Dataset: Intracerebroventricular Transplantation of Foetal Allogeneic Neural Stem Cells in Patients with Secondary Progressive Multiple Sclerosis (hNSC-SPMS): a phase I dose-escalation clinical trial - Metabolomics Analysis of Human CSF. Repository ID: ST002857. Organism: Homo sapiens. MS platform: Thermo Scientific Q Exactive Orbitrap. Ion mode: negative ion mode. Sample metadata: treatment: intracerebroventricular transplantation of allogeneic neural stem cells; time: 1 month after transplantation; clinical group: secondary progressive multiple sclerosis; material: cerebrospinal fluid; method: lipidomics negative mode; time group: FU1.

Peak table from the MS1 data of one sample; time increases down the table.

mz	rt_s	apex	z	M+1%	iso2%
220.995	136	4.1e4	-	-	-
312.499	136	3.3e4	-	-	-
301.041	136	2.6e4	-	-	-
297.244	137	1.1e5	-	-	-
202.029	137	5.8e4	-	-	-
171.102	137	4.6e4	-	-	-
203.029	137	4.1e4	-	-	-
493.069	138	6.2e4	-	-	-
177.102	138	4.0e4	-	-	-
206.163	138	3.0e4	-	-	-
226.012	138	2.9e4	-	-	-
214.144	138	2.6e4	-	-	-
508.122	138	2.6e4	-	-	-
269.151	138	6.1e4	-	-	-
179.056	138	4.0e4	-	-	-
594.122	138	3.8e4	-	-	-
185.118	138	3.4e4	-	-	-
265.148	138	3.1e4	-	-	-
263.009	138	2.1e4	-	-	-
152.967	139	1.2e5	-	-	-
168.102	139	5.1e4	-	-	-
213.149	139	3.9e4	-	-	-
451.023	139	3.8e4	-	-	-
551.091	139	3.3e4	-	-	-
194.093	139	2.4e4	-	-	-
470.088	139	1.1e5	-	-	-
423.074	139	1.1e5	1	40	41
147.029	139	6.2e4	-	-	-
211.046	139	5.2e4	-	-	-
433.102	139	4.7e4	-	-	-
151.987	139	3.9e4	-	-	-
225.061	139	1.1e5	-	-	-
133.985	139	8.7e4	-	-	-
213.185	139	8.4e4	-	-	-
280.982	139	7.7e4	-	-	-
169.034	139	7.3e4	-	-	-
281.980	139	7.3e4	-	-	-
179.019	139	7.1e4	-	-	-
153.002	139	4.9e4	-	-	-
176.082	139	4.0e4	-	-	-
583.028	139	3.9e4	-	-	-
165.816	139	3.2e4	-	-	-
136.972	139	3.0e4	-	-	-
154.097	139	2.4e4	-	-	-
174.992	139	2.4e4	-	-	-
202.098	139	2.2e4	-	-	-
193.035	140	9.1e4	-	-	-
207.087	140	7.1e4	-	-	-
655.068	140	7.0e4	-	-	-
195.014	140	5.0e4	-	-	-
241.181	140	2.7e4	-	-	-
132.976	140	2.0e4	-	-	-
173.071	140	1.8e4	-	-	-
603.089	141	1.2e5	-	-	-
579.070	141	1.2e5	-	-	-
359.048	141	9.2e4	-	-	-
305.964	141	8.6e4	-	-	-
580.070	141	8.5e4	-	-	-
504.036	141	7.6e4	-	-	-
565.018	141	7.3e4	-	-	-
211.145	141	3.7e4	-	-	-
259.119	141	3.2e4	-	-	-
227.165	141	2.4e4	-	-	-
490.998	141	1.0e5	-	-	-
582.049	141	9.8e4	-	-	-
506.015	141	8.2e4	-	-	-
165.264	141	6.7e4	-	-	-
623.126	141	6.7e4	-	-	-
453.091	141	6.6e4	-	-	-
154.946	141	6.3e4	-	-	-
527.020	141	6.2e4	-	-	-
479.109	141	5.8e4	-	-	-
505.018	141	5.8e4	-	-	-
306.961	141	5.6e4	-	-	-
149.200	141	5.5e4	-	-	-
465.092	141	5.3e4	-	-	-
345.032	141	5.2e4	-	-	-
578.068	141	5.2e4	-	-	-
287.045	141	5.0e4	-	-	-
507.014	141	4.9e4	-	-	-
491.090	141	4.6e4	-	-	-
188.129	141	4.3e4	-	-	-
388.863	141	3.6e4	-	-	-
227.986	141	3.3e4	-	-	-
488.108	141	3.1e4	-	-	-
274.972	142	6.9e4	-	-	-
493.124	142	4.2e4	-	-	-
236.140	142	3.8e4	-	-	-
438.080	143	5.5e4	-	-	-
327.094	143	5.0e4	-	-	-
254.807	143	4.6e4	-	-	-
397.245	143	4.1e4	-	-	-
186.113	143	2.4e4	-	-	-
429.047	143	9.5e4	-	-	-
655.422	143	9.1e4	-	-	-
371.120	143	8.9e4	-	-	-
432.305	143	6.4e4	-	-	-
203.029	143	4.2e4	-	-	-
477.093	143	3.8e4	-	-	-
170.118	144	8.0e4	-	-	-
283.166	145	1.2e5	-	-	-
171.113	145	4.9e4	-	-	-
575.106	145	1.1e5	-	-	-
358.993	145	8.1e4	-	-	-
506.052	145	8.1e4	-	-	-
507.049	145	6.7e4	-	-	-
660.028	145	6.2e4	-	-	-
583.048	145	6.1e4	-	-	-
430.685	145	5.6e4	-	-	-
282.252	145	4.9e4	-	-	-
448.118	145	4.1e4	-	-	-
598.130	147	1.1e5	1	61	-
473.282	147	9.4e4	-	-	-
316.058	147	5.7e4	-	-	-
151.050	147	3.5e4	-	-	-
645.065	147	5.6e4	-	-	-
198.113	147	5.1e4	-	-	-
508.031	147	5.0e4	-	-	-
170.081	147	3.7e4	-	-	-
141.066	147	3.4e4	-	-	-
511.007	148	1.2e5	-	-	-
418.958	148	8.1e4	-	-	-
283.029	148	6.5e4	-	-	-
639.032	148	6.4e4	-	-	-
222.318	148	5.8e4	-	-	-
192.980	148	5.1e4	-	-	-
760.043	148	4.3e4	-	-	-
301.014	148	4.0e4	-	-	-
391.019	148	6.9e4	-	-	-
554.347	148	6.3e4	-	-	-
155.081	148	2.9e4	-	-	-
259.119	148	8.9e4	-	-	-
284.268	148	8.0e4	-	-	-
573.090	148	5.9e4	-	-	-
600.109	148	5.3e4	-	-	-
202.987	148	3.7e4	-	-	-
172.097	148	3.0e4	-	-	-
261.042	149	1.1e5	-	-	-
467.287	149	4.0e4	-	-	-
152.071	149	3.7e4	-	-	-
225.377	149	1.1e5	-	-	-
493.069	149	8.3e4	-	-	-
247.044	149	7.8e4	-	-	-
434.012	149	6.5e4	-	-	-
192.981	149	6.4e4	-	-	-
165.261	149	6.1e4	-	-	-
333.138	149	5.9e4	-	-	-
451.023	149	5.6e4	-	-	-
159.975	149	5.2e4	-	-	-
126.904	149	3.0e4	-	-	-
463.095	150	9.2e4	-	-	-
369.301	150	3.4e4	-	-	-
143.070	150	3.4e4	-	-	-
322.051	151	1.1e5	-	-	-
305.198	151	6.2e4	-	-	-
344.052	151	4.4e4	-	-	-
331.053	151	1.2e5	-	-	-
748.146	151	1.0e5	1	67	-
567.089	151	1.0e5	-	-	-
525.041	151	6.5e4	-	-	-
203.029	151	5.7e4	-	-	-
569.086	151	4.8e4	-	-	-
906.228	154	1.2e5	-	-	-
319.034	154	1.1e5	-	-	-
432.123	154	1.1e5	-	-	-
323.047	154	1.1e5	-	-	-
302.023	154	8.0e4	-	-	-
202.029	154	6.2e4	-	-	-
243.036	155	9.3e4	-	-	-
526.091	155	8.5e4	-	-	-
355.001	155	8.4e4	-	-	-
339.200	155	5.8e4	-	-	-
152.009	155	4.4e4	-	-	-
579.179	156	9.9e4	-	-	-
150.066	156	7.5e4	-	-	-
223.739	156	6.1e4	-	-	-
283.995	157	7.8e4	-	-	-
157.097	158	4.8e4	-	-	-
450.062	159	1.1e5	-	-	-
493.069	159	6.0e4	-	-	-
222.933	160	1.2e5	-	-	-
508.031	160	6.9e4	-	-	-
719.356	160	6.7e4	-	-	-
654.089	160	5.2e4	-	-	-
279.233	161	8.8e4	-	-	-
985.205	161	5.9e4	-	-	-
316.058	161	1.0e5	-	-	-
477.249	161	7.2e4	-	-	-
333.138	162	1.2e5	-	-	-
494.087	164	9.6e4	-	-	-
696.167	164	9.0e4	-	-	-
525.248	164	7.4e4	-	-	-
341.074	164	5.9e4	-	-	-
222.937	165	1.2e5	-	-	-
167.044	165	8.8e4	-	-	-
148.819	165	7.8e4	-	-	-
821.117	166	1.1e5	1	78	-
179.904	166	1.0e5	-	-	-
660.027	166	9.7e4	-	-	-
261.042	166	5.5e4	-	-	-
433.029	167	1.2e5	-	-	-
372.051	167	8.5e4	-	-	-
418.960	168	9.8e4	-	-	-
225.379	168	7.4e4	-	-	-
319.034	168	1.0e5	-	-	-
614.077	169	1.0e5	-	-	-
143.070	169	4.4e4	-	-	-
167.082	170	5.7e4	-	-	-
734.066	171	7.7e4	-	-	-
146.965	172	1.0e5	-	-	-
183.113	172	6.6e4	-	-	-
507.032	173	1.1e5	-	-	-
355.033	173	1.0e5	-	-	-
163.087	173	5.6e4	-	-	-
491.999	174	1.1e5	-	-	-
669.175	174	1.1e5	-	-	-
168.040	174	7.6e4	-	-	-
208.976	174	7.5e4	-	-	-
242.176	174	1.1e5	-	-	-
407.265	174	1.0e5	-	-	-
1072.276	174	7.8e4	-	-	-
181.097	174	7.7e4	-	-	-
164.818	175	9.5e4	-	-	-
149.198	175	9.1e4	-	-	-
152.005	175	4.9e4	-	-	-
312.500	176	1.2e5	-	-	-
519.838	176	1.1e5	-	-	-
461.383	176	8.6e4	-	-	-
299.081	176	8.4e4	-	-	-
1000.257	177	1.2e5	-	-	-
222.684	177	9.9e4	-	-	-
264.984	177	5.8e4	-	-	-
243.053	177	5.6e4	-	-	-
673.151	177	9.7e4	-	-	-
538.132	177	6.3e4	-	-	-
823.167	177	6.0e4	-	-	-
190.098	177	4.9e4	-	-	-
660.027	178	9.9e4	-	-	-
661.025	178	8.2e4	-	-	-
168.102	178	3.8e4	-	-	-
519.853	178	9.4e4	-	-	-
148.076	178	6.1e4	-	-	-
164.820	178	6.1e4	-	-	-
312.099	178	4.0e4	-	-	-
613.077	179	1.0e5	1	45	-
179.056	179	7.8e4	-	-	-
201.936	179	3.3e4	-	-	-
659.137	179	5.0e4	-	-	-
199.133	179	4.6e4	-	-	-
715.052	179	3.9e4	-	-	-
339.326	179	3.2e4	-	-	-
425.277	180	6.5e4	-	-	-
1209.245	180	5.3e4	-	-	-
885.113	180	5.1e4	-	-	-
896.406	180	3.5e4	-	-	-
641.107	180	8.2e4	1	65	-
376.042	180	5.5e4	-	-	-
164.082	180	4.1e4	-	-	-
523.331	181	9.2e4	-	-	-
582.140	181	8.2e4	1	58	-
772.116	181	7.3e4	-	-	-
505.106	181	5.9e4	-	-	-
773.115	181	5.8e4	-	-	-
714.055	181	5.3e4	-	-	-
163.061	181	5.2e4	-	-	-
726.126	181	4.9e4	-	-	-
397.332	181	4.5e4	-	-	-
1147.276	182	1.1e5	-	-	-
589.070	182	1.0e5	1	59	-
453.038	182	9.5e4	-	-	-
703.144	182	9.3e4	-	-	-
232.924	182	9.2e4	-	-	-
771.116	182	9.1e4	-	-	-
479.072	182	7.1e4	-	-	-
693.124	182	5.9e4	-	-	-
710.165	182	5.8e4	-	-	-
711.165	182	5.2e4	-	-	-
317.019	182	5.1e4	-	-	-
306.961	182	5.1e4	-	-	-
1206.264	182	4.6e4	-	-	-
247.044	182	4.5e4	-	-	-
694.125	182	4.4e4	-	-	-
210.070	182	3.9e4	-	-	-
297.244	182	3.8e4	-	-	-
225.061	182	3.7e4	-	-	-
541.090	182	3.0e4	-	-	-
767.204	182	2.5e4	-	-	-
1357.279	182	1.1e5	1	57	-
274.972	182	1.0e5	-	-	-
657.141	182	9.7e4	-	-	-
305.964	182	8.8e4	-	-	-
539.093	182	8.7e4	-	-	-
389.095	182	8.0e4	-	-	-
573.109	182	7.2e4	-	-	-
168.036	182	7.1e4	-	-	-
563.130	182	6.0e4	-	-	-
540.094	182	5.3e4	-	-	-
1208.246	182	5.2e4	-	-	-
725.126	182	5.0e4	-	-	-
884.114	182	5.0e4	-	-	-
807.103	182	4.6e4	-	-	-
297.280	182	4.4e4	-	-	-
211.063	182	3.9e4	-	-	-
433.067	182	2.9e4	-	-	-
571.112	183	1.2e5	-	-	-
389.058	183	9.4e4	-	-	-
572.111	183	7.7e4	-	-	-
753.103	183	7.2e4	-	-	-
859.092	183	7.1e4	-	-	-
210.066	183	5.6e4	-	-	-
657.068	183	5.2e4	-	-	-
858.094	183	5.1e4	-	-	-
642.016	183	4.8e4	-	-	-
615.160	183	4.6e4	-	-	-
185.118	183	3.8e4	-	-	-
737.094	184	9.9e4	1	54	-
1343.205	184	9.0e4	1	94	-
831.083	184	8.6e4	-	-	-
756.134	184	7.8e4	1	61	-
832.083	184	7.7e4	-	-	-
754.104	184	7.4e4	1	61	-
833.082	184	6.6e4	-	-	-
508.049	184	4.2e4	-	-	-
202.029	184	4.0e4	-	-	-
686.173	185	5.6e4	-	-	-
283.086	185	4.5e4	-	-	-
717.105	185	7.5e4	-	-	-
524.134	186	6.7e4	-	-	-
165.066	186	3.5e4	-	-	-
184.097	186	3.2e4	-	-	-
221.129	186	2.8e4	-	-	-
224.129	186	2.6e4	-	-	-
192.114	186	2.3e4	-	-	-
729.087	186	2.3e4	-	-	-
223.120	186	1.9e4	-	-	-
283.167	187	8.8e4	-	-	-
222.125	187	3.5e4	-	-	-
449.061	187	5.3e4	-	-	-
411.348	187	2.5e4	-	-	-
732.117	187	2.2e4	-	-	-
898.186	187	2.1e4	-	-	-
167.090	187	1.6e4	-	-	-
367.358	187	4.8e4	-	-	-
716.126	187	1.7e4	-	-	-
686.116	188	1.1e5	-	-	-
723.124	188	4.9e4	1	54	-
722.129	188	4.7e4	-	-	-
721.127	188	4.5e4	-	-	-
685.148	188	3.9e4	-	-	-
871.166	188	2.9e4	-	-	-
449.098	188	2.6e4	-	-	-
769.184	188	2.5e4	-	-	-
881.084	188	2.1e4	-	-	-
204.114	188	1.9e4	-	-	-
689.113	188	1.9e4	-	-	-
687.114	189	8.1e4	-	-	-
387.061	189	5.1e4	-	-	-
834.191	189	5.1e4	-	-	-
656.159	189	2.5e4	-	-	-
242.221	189	2.4e4	-	-	-
899.185	189	1.6e4	-	-	-
261.146	189	1.5e4	-	-	-
625.149	189	8.7e4	1	56	54
150.066	189	6.8e4	-	-	-
327.094	189	4.3e4	-	-	-
688.146	189	3.9e4	-	-	-
955.123	189	3.4e4	-	-	-
815.179	189	3.2e4	1	70	-
835.133	189	2.3e4	-	-	-
869.168	189	2.1e4	-	-	-
818.214	189	1.9e4	-	-	-
168.036	189	1.7e4	-	-	-
210.124	189	1.6e4	-	-	-
609.117	189	1.5e4	-	-	-
833.192	189	5.6e4	-	-	-
835.189	189	4.6e4	1	53	-
463.060	189	3.6e4	-	-	-
242.061	189	2.7e4	-	-	-
728.109	189	2.4e4	-	-	-
657.158	189	1.8e4	-	-	-
715.053	189	1.8e4	-	-	-
311.296	190	1.2e5	1	27	-
915.600	190	5.2e4	1	48	-
655.160	190	3.7e4	-	-	-
387.026	190	2.9e4	-	-	-
177.103	190	1.6e4	-	-	-
669.175	190	5.9e4	1	54	-
954.124	190	3.0e4	-	-	-
727.109	190	2.7e4	-	-	-
817.214	190	2.4e4	-	-	-
185.092	190	1.4e4	-	-	-
824.147	191	1.0e5	-	-	-
797.127	191	9.7e4	1	59	100
825.146	191	8.8e4	1	81	48
763.149	191	4.7e4	-	-	-
921.133	191	2.8e4	1	71	64
381.374	191	2.2e4	-	-	-
262.156	191	1.8e4	-	-	-
887.111	191	1.8e4	-	-	-
175.087	191	1.3e4	-	-	-
